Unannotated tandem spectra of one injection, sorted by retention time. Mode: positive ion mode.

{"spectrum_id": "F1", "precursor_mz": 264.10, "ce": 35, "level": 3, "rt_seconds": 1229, "peaks": [[145.0658,6],[146.1425,1],[172.7762,10],[200.1300,3],[201.9463,6],[217.2483,8],[218.1143,59],[220.0922,2],[226.9817,3],[228.1110,38],[246.1437,100]]}

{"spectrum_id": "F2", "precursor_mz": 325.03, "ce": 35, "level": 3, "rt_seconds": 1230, "peaks": [[126.5565,2],[127.3911,5],[144.9503,59],[162.8653,82],[216.7852,4],[223.0318,12],[225.1281,11],[229.3594,1],[246.9008,8],[252.5260,6],[257.7507,13],[258.9743,9],[270.9882,59],[288.8555,100],[292.2227,9],[306.6742,7]]}

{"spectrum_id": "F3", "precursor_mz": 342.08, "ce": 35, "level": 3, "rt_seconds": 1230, "peaks": [[162.9515,43],[179.9285,45],[216.3473,17],[256.1699,29],[276.1693,17],[294.0743,13],[296.1510,23],[314.0748,51],[324.5609,100],[325.2318,62]]}

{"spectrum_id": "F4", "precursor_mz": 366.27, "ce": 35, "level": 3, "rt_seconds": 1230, "peaks": [[157.1347,4],[162.1482,2],[175.1012,3],[176.1136,4],[188.2569,5],[203.1046,52],[204.1732,100],[220.7785,6],[222.1839,4],[271.2983,3],[275.9325,8],[288.3210,15],[294.3123,2],[300.1271,28],[302.4293,2],[320.3508,5],[322.3654,8],[330.2418,10],[338.2744,16],[348.3228,28],[349.3245,58],[350.1395,7]]}

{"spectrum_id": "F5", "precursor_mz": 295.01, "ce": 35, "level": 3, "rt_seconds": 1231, "peaks": [[200.1267,1],[264.9846,17],[275.9373,2],[277.0491,100]]}

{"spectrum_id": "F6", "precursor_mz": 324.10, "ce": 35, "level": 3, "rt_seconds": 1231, "peaks": [[185.9679,27],[203.7074,5],[212.8701,2],[213.9455,3],[233.9902,81],[240.0133,10],[251.8964,8],[256.3400,1],[257.9857,3],[269.9174,17],[287.8887,100],[294.0826,5],[306.1038,33]]}

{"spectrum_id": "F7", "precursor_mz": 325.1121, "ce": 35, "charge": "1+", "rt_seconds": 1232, "peaks": [[126.9957,4],[162.8833,12],[192.8948,1],[199.1040,2],[216.8236,3],[222.8821,3],[229.0837,2],[240.7899,2],[247.0466,4],[253.0227,10],[258.0212,2],[258.7755,16],[268.2106,2],[269.3090,2],[271.0605,27],[288.2531,18],[288.9023,100],[306.9495,15]]}

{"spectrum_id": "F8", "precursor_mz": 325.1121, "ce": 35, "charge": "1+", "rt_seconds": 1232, "peaks": [[127.0623,2],[127.8975,2],[145.0592,3],[145.9673,3],[162.8450,5],[163.9510,6],[217.8882,1],[224.0255,3],[236.1266,5],[242.1152,2],[248.2066,3],[253.7603,6],[259.2497,2],[259.9564,10],[261.9106,1],[269.2299,4],[271.9447,27],[280.2095,1],[289.8276,100],[290.7835,1],[308.0265,16],[316.7715,2]]}

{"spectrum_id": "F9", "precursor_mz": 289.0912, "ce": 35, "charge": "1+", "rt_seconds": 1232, "peaks": [[96.9345,3],[126.8800,36],[144.9726,14],[153.0244,3],[163.0414,6],[168.8000,3],[172.9292,4],[179.0023,3],[193.1537,4],[199.0545,7],[202.9306,6],[207.1172,4],[210.9105,6],[215.1744,3],[222.9604,10],[225.1566,5],[235.0639,4],[241.1403,5],[243.0227,16],[253.0237,38],[261.0540,9],[271.0767,100]]}

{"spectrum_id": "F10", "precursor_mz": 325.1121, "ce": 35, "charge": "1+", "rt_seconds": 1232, "peaks": [[127.0866,3],[144.9716,4],[145.8694,2],[182.9156,3],[198.2107,2],[224.9706,2],[233.1268,2],[236.8808,4],[242.9711,4],[249.0139,2],[250.9858,3],[254.8249,5],[258.8397,3],[269.0594,2],[270.1949,5],[271.0923,7],[273.0264,18],[281.1669,2],[288.9468,11],[290.8307,100],[299.1428,2],[309.1429,23]]}

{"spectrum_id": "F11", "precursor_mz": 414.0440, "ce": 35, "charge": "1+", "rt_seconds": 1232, "peaks": [[235.1388,2],[287.1772,1],[294.1132,17],[306.1691,3],[324.1030,100],[352.7613,2],[354.1342,1],[365.6919,1],[378.1811,2],[393.6562,3],[396.2349,22]]}

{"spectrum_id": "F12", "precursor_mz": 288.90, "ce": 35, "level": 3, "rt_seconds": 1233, "peaks": [[87.3448,8],[108.8410,8],[116.8534,17],[123.2601,7],[126.9983,33],[153.0064,6],[154.9816,11],[165.1860,8],[171.2431,11],[179.2456,9],[180.9344,9],[182.8812,13],[184.8208,6],[195.2213,12],[202.9444,10],[211.1032,21],[223.0046,16],[225.2371,12],[243.1659,12],[253.0635,100],[259.1127,21],[271.0161,99]]}

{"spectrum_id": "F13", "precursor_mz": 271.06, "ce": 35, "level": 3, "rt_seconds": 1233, "peaks": [[96.8196,13],[98.9003,7],[111.1377,5],[127.0615,15],[129.2130,4],[145.0045,7],[151.2009,8],[153.0072,6],[162.9684,3],[167.0580,4],[180.8420,17],[184.9897,6],[189.0519,20],[193.2263,7],[205.2476,5],[207.2200,6],[217.0874,7],[222.9307,4],[225.2528,6],[235.1393,14],[241.0840,66],[253.1171,100]]}

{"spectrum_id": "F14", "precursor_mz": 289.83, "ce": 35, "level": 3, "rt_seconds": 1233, "peaks": [[99.8758,15],[125.0808,6],[126.8065,23],[135.9565,8],[145.8689,7],[180.0429,18],[180.7729,25],[207.3260,26],[244.3025,8],[254.1241,45],[272.2050,100]]}

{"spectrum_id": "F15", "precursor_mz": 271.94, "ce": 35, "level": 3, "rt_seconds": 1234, "peaks": [[85.9994,57],[124.0626,52],[188.9978,71],[236.0749,48],[254.0723,100]]}

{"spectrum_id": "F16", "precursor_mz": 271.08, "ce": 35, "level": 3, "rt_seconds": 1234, "peaks": [[99.1470,5],[108.9669,6],[127.0161,37],[136.9638,7],[145.1350,15],[147.0703,10],[151.1003,18],[167.0269,8],[173.1047,19],[181.1440,26],[183.0878,4],[184.2231,5],[193.1013,20],[204.7298,44],[210.8371,6],[214.8801,4],[220.0103,9],[225.2635,16],[235.1325,15],[241.4458,10],[242.9252,25],[253.1489,100]]}

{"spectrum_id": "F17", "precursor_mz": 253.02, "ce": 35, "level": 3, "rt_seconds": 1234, "peaks": [[101.0219,17],[108.9779,16],[110.9662,24],[126.9473,41],[132.9180,7],[137.0105,19],[149.0448,14],[151.0145,6],[176.9922,7],[179.0527,12],[188.9567,14],[191.0395,15],[193.2559,8],[207.0914,79],[223.1637,79],[225.2146,6],[235.1190,100]]}

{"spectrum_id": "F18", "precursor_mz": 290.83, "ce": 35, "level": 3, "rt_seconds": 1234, "peaks": [[167.1937,19],[189.1471,100]]}

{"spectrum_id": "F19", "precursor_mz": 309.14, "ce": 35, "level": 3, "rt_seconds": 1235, "peaks": [[148.5085,11],[181.0974,6],[187.3093,20],[203.0558,11],[204.9359,10],[209.9170,6],[212.0675,16],[215.1226,14],[219.1440,9],[221.3567,32],[231.0193,11],[233.0292,5],[244.9233,5],[249.1936,6],[259.0935,16],[263.2509,31],[264.2011,17],[267.4163,13],[271.0122,8],[273.1389,45],[281.1334,23],[291.2274,100]]}

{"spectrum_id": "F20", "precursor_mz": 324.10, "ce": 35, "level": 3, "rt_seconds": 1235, "peaks": [[185.9818,15],[198.1420,4],[203.5907,19],[211.8050,5],[233.8842,32],[257.8914,31],[269.8389,5],[287.4308,4],[288.1038,100],[297.1292,10],[305.8842,36]]}

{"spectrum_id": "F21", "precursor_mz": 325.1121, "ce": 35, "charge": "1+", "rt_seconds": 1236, "peaks": [[126.9020,3],[144.9199,6],[162.9982,9],[192.7951,1],[198.9783,2],[216.9497,3],[222.8562,2],[229.0975,2],[241.0486,2],[247.0063,2],[253.0611,7],[258.2479,4],[259.0009,11],[268.1413,3],[269.3018,2],[271.0033,20],[288.8374,100],[306.9730,13]]}

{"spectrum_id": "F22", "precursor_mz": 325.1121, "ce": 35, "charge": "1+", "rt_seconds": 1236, "peaks": [[126.9266,4],[127.9898,1],[145.8637,3],[162.9307,9],[164.0583,4],[199.1443,3],[218.0147,2],[236.0697,6],[248.1674,3],[254.0520,9],[258.8043,3],[259.8881,11],[268.1178,10],[269.2848,41],[270.3206,5],[272.0852,23],[279.9508,3],[282.1444,1],[289.1317,8],[289.8765,100],[308.0994,27],[316.7010,1]]}

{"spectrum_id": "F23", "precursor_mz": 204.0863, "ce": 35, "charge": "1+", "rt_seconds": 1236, "peaks": [[59.9946,1],[83.9063,2],[95.8966,18],[96.9799,2],[109.9290,1],[113.9420,59],[126.0326,27],[127.0220,4],[138.0255,28],[143.9702,12],[144.9854,4],[150.0449,9],[156.0599,20],[162.0074,2],[162.9389,2],[167.9994,100],[186.0180,45],[186.9425,1]]}

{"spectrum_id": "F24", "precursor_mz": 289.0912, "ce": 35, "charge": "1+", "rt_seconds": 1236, "peaks": [[116.9385,3],[126.9860,35],[144.9886,11],[162.8748,7],[164.9591,5],[169.0719,4],[181.1165,4],[189.0456,3],[193.0775,4],[199.1107,10],[200.1659,7],[203.0558,3],[211.0855,8],[223.0601,13],[225.1353,7],[235.1375,4],[240.9170,7],[243.1436,8],[253.0212,38],[261.0855,6],[271.0484,100],[280.0721,10]]}

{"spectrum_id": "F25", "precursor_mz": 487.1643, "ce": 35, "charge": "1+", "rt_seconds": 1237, "peaks": [[162.8334,3],[241.1584,3],[253.1133,4],[258.7145,4],[271.0870,6],[276.0574,3],[286.1425,11],[288.9084,13],[303.3475,3],[307.2659,5],[317.2128,2],[324.9631,100],[341.2791,4],[373.1114,4],[396.4567,4],[397.1943,4],[445.2431,2],[451.0724,6],[464.0587,4],[468.2121,18],[469.1474,10],[477.8570,3]]}

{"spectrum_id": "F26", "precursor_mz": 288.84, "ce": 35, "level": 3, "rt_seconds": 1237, "peaks": [[96.7463,5],[115.2769,3],[116.8812,6],[127.0463,22],[134.8160,4],[145.0276,17],[151.2436,4],[162.7979,6],[164.6994,7],[169.0180,7],[178.9389,3],[184.9488,4],[192.8474,4],[198.8553,10],[207.1471,7],[210.9826,12],[227.2268,8],[241.2369,5],[242.9886,8],[253.0851,28],[258.8715,4],[271.0753,100]]}

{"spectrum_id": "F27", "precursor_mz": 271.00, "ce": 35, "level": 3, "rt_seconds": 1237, "peaks": [[96.8099,13],[101.1311,9],[127.0681,44],[140.6800,9],[145.1280,36],[146.9610,9],[156.8200,16],[173.0738,9],[179.0945,9],[180.9827,11],[188.8759,11],[193.0329,34],[206.9656,24],[211.1183,23],[212.8339,16],[217.0561,13],[223.0511,19],[225.1519,11],[235.1269,58],[241.0591,83],[243.1227,11],[253.0419,100]]}

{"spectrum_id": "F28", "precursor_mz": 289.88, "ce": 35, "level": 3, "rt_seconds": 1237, "peaks": [[84.8876,99],[101.1459,79],[108.0252,67],[164.1312,66],[203.1296,100],[211.2645,66],[218.1796,79],[253.9426,79],[272.2080,99]]}

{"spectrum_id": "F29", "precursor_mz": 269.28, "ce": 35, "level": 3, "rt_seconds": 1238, "peaks": [[212.1164,17],[213.1810,100],[214.0294,1],[253.2053,5]]}

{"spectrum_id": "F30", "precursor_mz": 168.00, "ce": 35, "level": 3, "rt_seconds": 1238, "peaks": [[67.8007,2],[95.8821,2],[98.8401,1],[107.8593,7],[109.9794,100],[121.9652,6],[124.0662,6],[125.9391,77],[126.8470,8],[137.9366,28],[140.0702,1],[149.9552,63]]}

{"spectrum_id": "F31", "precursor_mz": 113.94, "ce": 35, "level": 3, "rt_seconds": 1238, "peaks": [[95.9379,100]]}

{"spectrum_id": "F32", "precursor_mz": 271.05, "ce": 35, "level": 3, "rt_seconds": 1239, "peaks": [[127.0069,58],[139.0010,19],[144.9386,23],[155.0781,10],[171.1036,14],[172.9340,4],[177.0225,5],[181.1101,13],[191.0525,20],[192.6349,4],[198.7514,17],[207.2744,39],[208.7579,16],[211.2196,20],[222.9268,27],[224.9530,35],[225.5749,4],[235.1677,27],[241.0261,6],[242.6244,15],[252.5956,5],[253.1978,100]]}

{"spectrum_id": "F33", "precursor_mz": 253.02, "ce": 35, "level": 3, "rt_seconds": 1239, "peaks": [[97.1528,14],[126.9862,58],[161.3859,18],[164.7566,26],[167.0863,16],[169.1647,19],[181.0615,11],[189.0333,47],[207.0690,16],[217.0625,12],[223.0539,55],[229.3933,11],[235.0280,100]]}

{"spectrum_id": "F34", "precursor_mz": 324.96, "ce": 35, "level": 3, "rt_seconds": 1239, "peaks": [[144.9583,13],[145.9153,12],[162.8574,30],[181.3225,19],[197.9199,18],[212.7086,56],[235.1210,65],[258.7842,18],[271.1834,47],[289.0855,100],[307.3427,55]]}

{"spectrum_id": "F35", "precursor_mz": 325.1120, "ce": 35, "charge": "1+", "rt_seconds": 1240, "peaks": [[126.9022,4],[134.9292,1],[144.8437,6],[162.8993,16],[198.9616,2],[210.8257,1],[216.9382,4],[222.8911,2],[229.1402,2],[240.9463,2],[247.0603,3],[253.0466,9],[268.2529,4],[269.2746,2],[270.9232,26],[288.3285,27],[288.9290,100],[306.9789,15]]}

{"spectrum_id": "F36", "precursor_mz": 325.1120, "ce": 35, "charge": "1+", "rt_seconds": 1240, "peaks": [[126.9479,2],[128.1445,1],[134.9555,1],[144.8844,3],[145.8639,3],[163.9352,5],[211.8087,1],[223.8471,2],[230.0075,2],[236.1327,1],[241.9774,2],[244.0189,1],[246.9493,2],[248.0266,3],[254.0436,6],[259.7312,13],[269.2684,7],[271.9922,15],[287.7334,1],[289.8216,100],[290.7807,1],[308.1678,18]]}

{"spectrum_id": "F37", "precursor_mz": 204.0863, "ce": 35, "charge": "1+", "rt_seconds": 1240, "peaks": [[59.9841,2],[83.9176,3],[95.9546,13],[96.9323,2],[109.9290,2],[113.9848,52],[125.9759,27],[126.9867,3],[138.0431,26],[144.0335,12],[145.0100,5],[149.9629,8],[156.0432,22],[162.0469,3],[162.9278,1],[167.9018,100],[185.9934,48],[187.0852,2]]}

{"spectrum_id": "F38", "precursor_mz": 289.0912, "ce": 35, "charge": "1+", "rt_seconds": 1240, "peaks": [[108.8781,3],[126.9590,45],[135.0902,3],[144.9196,16],[162.8846,7],[181.0847,6],[187.1169,4],[192.9571,4],[199.0351,7],[203.0784,5],[207.8885,3],[211.0487,8],[223.0707,6],[225.0351,5],[228.9484,4],[235.1718,5],[241.0458,10],[243.1316,11],[253.1042,39],[261.1812,6],[271.1277,100],[280.0624,6]]}

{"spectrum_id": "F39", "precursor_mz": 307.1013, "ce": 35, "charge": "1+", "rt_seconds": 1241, "peaks": [[126.8927,11],[144.8746,23],[162.8924,9],[199.0923,7],[204.2501,3],[207.0418,3],[211.0410,4],[217.0029,5],[224.8732,5],[229.0094,10],[235.1405,6],[240.8893,7],[243.1523,13],[247.1137,5],[253.1019,10],[259.1488,3],[261.1218,12],[265.1008,3],[271.1010,53],[276.9590,6],[278.9935,6],[289.0971,100]]}

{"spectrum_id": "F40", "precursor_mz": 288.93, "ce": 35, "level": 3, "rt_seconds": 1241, "peaks": [[108.8313,8],[123.0474,8],[126.9072,10],[128.9354,8],[144.9000,14],[146.9077,5],[152.9404,8],[162.9042,16],[165.0987,12],[181.2520,7],[203.0779,5],[207.0222,6],[211.0992,20],[216.9608,12],[223.2514,17],[225.0051,8],[229.0898,9],[241.1997,15],[242.9497,14],[253.1198,81],[261.0100,7],[271.0854,100]]}

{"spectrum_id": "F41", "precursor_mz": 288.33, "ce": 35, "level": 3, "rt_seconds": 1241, "peaks": [[131.2950,73],[234.7368,100],[271.1577,76]]}

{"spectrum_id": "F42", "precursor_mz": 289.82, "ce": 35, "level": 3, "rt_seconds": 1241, "peaks": [[99.8107,91],[105.0869,72],[183.0936,31],[242.1621,35],[248.1727,100]]}

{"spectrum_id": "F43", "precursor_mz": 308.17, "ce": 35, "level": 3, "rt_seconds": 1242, "peaks": [[132.0204,39],[144.1093,6],[177.1062,21],[181.7358,18],[186.2874,15],[196.0570,10],[200.2172,21],[214.2479,12],[216.1871,13],[234.1221,15],[242.1838,52],[248.1571,46],[249.6133,23],[254.2791,19],[260.1327,21],[262.0855,30],[271.9589,22],[278.0489,21],[280.3953,38],[289.9701,100]]}

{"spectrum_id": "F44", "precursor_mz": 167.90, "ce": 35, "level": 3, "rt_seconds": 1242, "peaks": [[80.1079,2],[95.9382,3],[97.9592,5],[98.8794,1],[107.9703,1],[108.8005,2],[109.9014,100],[122.0681,5],[123.9686,5],[124.9179,5],[125.9938,60],[127.0295,9],[138.0542,13],[140.0452,6],[149.9727,39]]}

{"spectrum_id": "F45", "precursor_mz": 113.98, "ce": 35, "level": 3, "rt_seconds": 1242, "peaks": [[95.9345,100]]}

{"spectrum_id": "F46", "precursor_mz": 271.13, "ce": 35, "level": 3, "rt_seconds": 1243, "peaks": [[97.1714,11],[98.8819,16],[108.7899,6],[126.9339,68],[153.1953,17],[165.0918,21],[172.7373,10],[177.0777,12],[180.8656,8],[187.0166,6],[193.2190,28],[197.0019,7],[199.1384,14],[208.8587,18],[210.9901,8],[223.0398,15],[224.9693,10],[229.1956,10],[235.0484,30],[240.9825,6],[242.9091,31],[253.0844,100]]}

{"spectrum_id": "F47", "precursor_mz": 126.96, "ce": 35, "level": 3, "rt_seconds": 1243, "peaks": [[81.1300,15],[98.9740,44],[108.9987,100]]}

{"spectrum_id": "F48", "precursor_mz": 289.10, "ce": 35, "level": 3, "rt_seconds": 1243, "peaks": [[84.6204,4],[111.0747,4],[112.7590,6],[116.7052,5],[127.0503,16],[157.0983,5],[168.9290,6],[172.7062,6],[184.8511,5],[199.0713,8],[210.9043,5],[214.6682,7],[223.0126,11],[224.9805,10],[227.0061,4],[228.9492,11],[230.9258,5],[241.1501,8],[242.9503,21],[253.0791,27],[261.1072,13],[271.0795,100]]}

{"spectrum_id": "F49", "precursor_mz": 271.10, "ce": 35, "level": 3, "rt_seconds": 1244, "peaks": [[109.1216,2],[111.1856,7],[127.1084,14],[128.0114,6],[143.0589,14],[144.8464,13],[161.1591,12],[172.9848,12],[179.2271,20],[207.0242,20],[211.2525,23],[214.9747,6],[217.1237,16],[223.2996,14],[225.1236,36],[235.3435,12],[240.9824,20],[242.2432,12],[243.0492,50],[253.1548,100]]}

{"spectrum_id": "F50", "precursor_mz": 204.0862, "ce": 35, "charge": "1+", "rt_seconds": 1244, "peaks": [[83.9399,2],[95.9007,13],[96.9638,2],[108.0914,1],[109.9197,2],[113.9086,57],[125.9227,27],[126.9592,3],[138.0400,26],[143.9814,11],[144.9995,4],[150.1037,6],[156.0220,19],[161.9715,3],[167.9165,100],[186.0031,44],[186.9040,2]]}

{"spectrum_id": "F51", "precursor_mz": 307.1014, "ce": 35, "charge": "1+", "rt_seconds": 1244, "peaks": [[126.9481,6],[144.9437,20],[160.9643,2],[162.9201,8],[199.0522,7],[203.0919,4],[210.9854,3],[216.9688,8],[223.0400,3],[225.0264,5],[229.1042,8],[241.0062,10],[243.0861,11],[246.1594,2],[247.0499,3],[253.0336,7],[259.1908,4],[260.9755,16],[271.0271,32],[275.9080,3],[279.0387,6],[289.0148,100]]}

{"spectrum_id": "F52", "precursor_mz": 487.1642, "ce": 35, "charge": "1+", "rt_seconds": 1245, "peaks": [[145.0299,2],[259.1863,8],[271.1509,6],[276.0090,6],[286.2648,7],[287.7345,2],[288.9384,21],[306.3036,4],[306.9476,2],[324.1978,9],[324.9812,100],[385.2419,3],[396.7388,6],[405.3265,4],[428.2173,2],[450.4689,3],[451.0739,4],[463.3169,2],[468.4729,5],[469.3316,15],[470.2011,3],[477.5821,3]]}

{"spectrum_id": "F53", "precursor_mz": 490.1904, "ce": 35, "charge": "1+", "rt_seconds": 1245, "peaks": [[166.0619,2],[310.1153,9],[328.1387,2],[454.1296,3],[472.2927,100]]}

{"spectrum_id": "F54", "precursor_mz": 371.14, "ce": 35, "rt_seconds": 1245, "peaks": [[192.0265,5],[209.1468,37],[250.9865,1],[280.1740,5],[281.1002,10],[298.2738,2],[335.1211,12],[336.2460,6],[353.0186,100],[354.0601,3],[361.6977,1]]}

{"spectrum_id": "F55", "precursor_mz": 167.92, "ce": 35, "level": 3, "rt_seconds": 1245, "peaks": [[95.9246,2],[97.1000,1],[97.9599,3],[107.8484,4],[108.8363,4],[109.9442,100],[121.8613,5],[123.8726,4],[125.9574,54],[127.0460,11],[138.0018,22],[140.0719,4],[149.9784,33]]}

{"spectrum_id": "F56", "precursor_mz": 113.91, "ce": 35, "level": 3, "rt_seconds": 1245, "peaks": [[95.8743,100],[96.4898,1]]}

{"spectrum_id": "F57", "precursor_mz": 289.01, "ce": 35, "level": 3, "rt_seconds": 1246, "peaks": [[98.8245,8],[126.7904,15],[128.8251,10],[145.1454,7],[181.1429,10],[182.9956,16],[195.0476,13],[199.0241,16],[200.6580,18],[202.8136,12],[207.1659,10],[211.1086,14],[215.1041,11],[217.0149,7],[225.2005,7],[229.2230,31],[241.0544,40],[243.0955,19],[245.1578,9],[253.1290,24],[260.9828,66],[271.0788,100]]}

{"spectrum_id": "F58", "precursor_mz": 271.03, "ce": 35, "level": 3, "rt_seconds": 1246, "peaks": [[82.6707,13],[108.7948,17],[140.7974,4],[148.8068,10],[157.2139,20],[161.1659,11],[172.5200,9],[175.2069,8],[188.9970,25],[198.1829,21],[201.2004,5],[209.0452,15],[211.1227,28],[225.2006,94],[235.2630,28],[240.9687,25],[243.0048,31],[252.9852,100]]}

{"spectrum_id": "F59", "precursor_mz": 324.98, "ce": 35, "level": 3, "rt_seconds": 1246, "peaks": [[109.1108,64],[241.0907,100],[253.1909,74],[270.7134,31],[288.4189,33],[289.0905,50]]}

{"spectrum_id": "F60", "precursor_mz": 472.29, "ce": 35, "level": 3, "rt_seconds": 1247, "peaks": [[166.0190,3],[244.1135,2],[264.2004,1],[282.1039,2],[292.2374,20],[310.1500,100],[406.2852,2],[426.2905,1],[436.0817,1],[444.2469,3],[454.2597,15]]}

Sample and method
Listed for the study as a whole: food metagenome, blank sample
Mass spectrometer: LTQ-FT (Thermo Fisher Scientific)
This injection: organism: food metagenome; food: Honey
Title: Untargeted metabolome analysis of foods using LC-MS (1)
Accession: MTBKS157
